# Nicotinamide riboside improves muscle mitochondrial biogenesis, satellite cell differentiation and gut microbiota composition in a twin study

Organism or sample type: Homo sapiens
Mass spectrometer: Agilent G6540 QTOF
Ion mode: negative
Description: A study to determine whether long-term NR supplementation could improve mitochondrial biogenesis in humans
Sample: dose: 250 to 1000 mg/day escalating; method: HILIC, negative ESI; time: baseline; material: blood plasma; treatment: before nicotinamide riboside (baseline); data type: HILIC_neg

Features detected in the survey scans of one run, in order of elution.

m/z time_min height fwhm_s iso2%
291.008 0.09 8.5e2 7 -
474.992 0.10 1.1e3 4 -
879.006 0.10 8.8e2 5 -
274.994 0.11 1.1e3 7 -
260.999 0.11 8.8e2 7 -
1007.005 0.11 8.4e2 18 -
312.990 0.12 1.0e3 13 -
732.996 0.12 8.0e2 3 -
754.993 0.13 8.9e2 4 -
342.992 0.14 1.2e3 4 -
340.996 0.14 9.9e2 6 -
731.011 0.14 9.5e2 6 -
500.990 0.15 1.2e3 6 -
474.997 0.15 1.1e3 6 -
533.002 0.16 1.1e3 4 -
286.986 0.16 9.0e2 4 -
476.990 0.16 8.8e2 6 -
480.991 0.17 1.2e3 5 -
286.993 0.17 8.9e2 4 -
654.997 0.18 1.2e3 15 -
418.992 0.18 1.2e3 5 -
258.996 0.18 1.2e3 5 -
486.991 0.18 1.0e3 6 -
316.999 0.18 9.0e2 8 -
659.007 0.18 8.6e2 4 -
304.987 0.18 8.4e2 4 -
464.996 0.19 1.2e3 10 -
847.005 0.19 8.1e2 10 -
612.996 0.20 1.1e3 17 -
667.004 0.20 9.1e2 9 -
467.002 0.21 1.0e3 4 -
679.001 0.21 1.0e3 3 -
747.006 0.21 9.6e2 8 -
835.009 0.21 8.1e2 7 -
430.995 0.22 1.2e3 14 -
867.004 0.22 1.1e3 4 -
909.015 0.22 8.7e2 9 -
290.997 0.22 8.1e2 4 -
513.002 0.23 1.1e3 3 -
600.993 0.23 1.1e3 9 -
254.989 0.23 9.3e2 19 -
280.986 0.23 8.1e2 15 -
583.005 0.24 1.1e3 10 -
578.999 0.24 1.0e3 14 -
495.002 0.24 1.0e3 4 -
364.994 0.24 9.9e2 12 -
705.003 0.24 9.6e2 13 -
587.006 0.25 1.1e3 6 -
366.993 0.25 1.1e3 7 -
768.996 0.25 1.1e3 7 -
674.998 0.25 1.0e3 16 -
610.996 0.25 9.8e2 9 -
332.994 0.26 1.1e3 4 -
348.996 0.26 1.0e3 10 -
755.007 0.26 1.0e3 9 -
370.993 0.26 9.3e2 5 -
679.007 0.27 8.7e2 3 -
334.996 0.28 1.2e3 4 -
627.004 0.28 1.1e3 12 -
622.993 0.28 9.0e2 4 -
717.004 0.29 1.0e3 9 -
442.993 0.29 9.8e2 9 -
780.995 0.29 9.1e2 10 -
284.997 0.29 8.2e2 10 -
508.988 0.30 1.2e3 12 -
804.999 0.30 1.1e3 15 -
715.002 0.30 1.1e3 8 -
747.003 0.30 1.0e3 6 -
740.995 0.30 9.3e2 2 -
806.993 0.30 9.1e2 8 -
412.998 0.31 1.0e3 6 -
278.990 0.31 9.3e2 16 -
688.997 0.31 8.4e2 6 -
877.010 0.31 8.0e2 4 -
572.994 0.32 9.9e2 4 -
815.004 0.32 9.6e2 15 -
520.997 0.32 9.5e2 7 -
334.988 0.33 1.2e3 3 -
366.996 0.33 1.1e3 4 -
494.989 0.33 1.0e3 5 -
250.990 0.33 1.0e3 13 -
362.991 0.33 9.9e2 20 -
793.007 0.33 9.0e2 11 -
704.992 0.33 8.8e2 4 -
240.991 0.33 8.4e2 9 -
823.004 0.35 1.2e3 2 -
310.994 0.35 9.1e2 15 -
535.001 0.36 1.2e3 6 -
304.996 0.36 1.2e3 10 -
522.993 0.36 1.1e3 5 -
496.992 0.36 1.0e3 9 -
750.996 0.36 9.3e2 8 -
501.000 0.37 1.2e3 3 -
444.999 0.37 1.1e3 6 -
236.979 0.37 8.3e2 9 -
628.996 0.38 8.6e2 9 -
798.995 0.38 7.9e2 6 -
348.992 0.39 9.3e2 8 -
412.992 0.39 8.5e2 4 -
119.036 0.39 8.5e2 15 -
861.010 0.40 9.8e2 42 -
242.991 0.40 8.7e2 10 -
834.997 0.41 1.1e3 9 -
797.006 0.44 1.2e3 26 -
775.003 0.44 1.2e3 27 -
289.002 0.44 1.2e3 7 -
863.005 0.44 1.1e3 6 -
865.005 0.44 1.0e3 30 -
939.010 0.44 9.5e2 23 -
903.011 0.44 9.1e2 15 -
915.007 0.44 7.9e2 23 -
729.002 0.45 1.2e3 61 -
831.009 0.45 1.2e3 19 -
715.005 0.45 1.2e3 24 -
737.003 0.45 1.2e3 28 -
745.002 0.45 1.2e3 46 -
857.007 0.45 1.1e3 17 -
208.985 0.45 1.1e3 9 -
168.990 0.45 1.0e3 7 -
1043.010 0.45 9.2e2 10 -
901.004 0.45 8.6e2 14 -
933.009 0.45 8.3e2 17 -
176.998 0.45 8.3e2 9 -
811.006 0.46 1.2e3 17 -
362.996 0.46 1.2e3 7 -
723.004 0.46 1.2e3 20 -
250.995 0.46 1.2e3 18 -
206.990 0.46 1.2e3 8 -
242.990 0.46 1.2e3 9 -
749.005 0.46 1.2e3 29 -
847.007 0.46 1.2e3 32 -
697.002 0.46 1.2e3 39 -
833.010 0.46 1.1e3 35 -
266.988 0.46 1.1e3 7 -
801.007 0.46 1.0e3 45 -
913.006 0.46 1.0e3 13 -
927.008 0.46 1.0e3 18 -
923.006 0.46 9.9e2 21 -
813.006 0.46 9.7e2 32 -
897.012 0.46 9.6e2 26 -
835.011 0.46 9.6e2 9 -
851.007 0.46 9.4e2 22 -
877.017 0.46 9.2e2 5 -
867.012 0.46 9.1e2 7 -
852.996 0.46 9.0e2 7 -
973.010 0.46 9.0e2 27 -
917.009 0.46 8.8e2 9 -
238.997 0.46 8.3e2 4 -
1029.014 0.46 8.3e2 4 -
951.007 0.46 8.1e2 19 -
274.994 0.47 1.2e3 14 -
763.003 0.47 1.2e3 23 -
739.007 0.47 1.2e3 39 -
679.007 0.47 1.2e3 13 -
705.002 0.47 1.2e3 13 -
711.004 0.47 1.2e3 36 -
823.009 0.47 1.2e3 21 -
935.003 0.47 1.2e3 12 -
785.009 0.47 1.1e3 7 -
751.008 0.47 1.1e3 20 -
849.008 0.47 1.1e3 38 -
815.014 0.47 1.1e3 4 -
889.011 0.47 1.1e3 28 -
873.008 0.47 1.1e3 19 -
979.007 0.47 1.1e3 7 -
843.002 0.47 1.0e3 18 -
272.996 0.47 1.0e3 15 -
963.007 0.47 9.6e2 15 -
805.009 0.47 9.5e2 10 -
216.993 0.47 9.5e2 5 -
995.000 0.47 9.4e2 10 -
252.992 0.47 9.3e2 7 -
885.005 0.47 8.7e2 28 -
891.004 0.47 8.6e2 24 -
997.012 0.47 8.2e2 42 -
965.013 0.47 8.1e2 20 -
981.008 0.47 7.9e2 20 -
781.007 0.48 1.2e3 20 -
360.995 0.48 1.2e3 12 -
753.009 0.48 1.2e3 5 -
989.011 0.48 1.1e3 12 -
827.006 0.48 1.1e3 40 -
825.005 0.48 1.1e3 43 -
859.007 0.48 1.1e3 21 -
953.012 0.48 1.0e3 8 -
283.000 0.48 1.0e3 9 -
860.997 0.48 1.0e3 12 -
945.007 0.48 9.8e2 25 -
871.008 0.48 9.8e2 28 -
947.013 0.48 9.6e2 15 -
1023.017 0.48 9.0e2 7 -
879.010 0.48 8.5e2 17 -
949.009 0.48 8.3e2 36 -
410.994 0.49 1.2e3 28 -
524.993 0.49 1.2e3 6 -
845.001 0.49 1.1e3 9 -
911.005 0.49 1.0e3 24 -
895.009 0.49 9.9e2 4 -
925.004 0.49 8.6e2 16 -
909.011 0.49 8.5e2 18 -
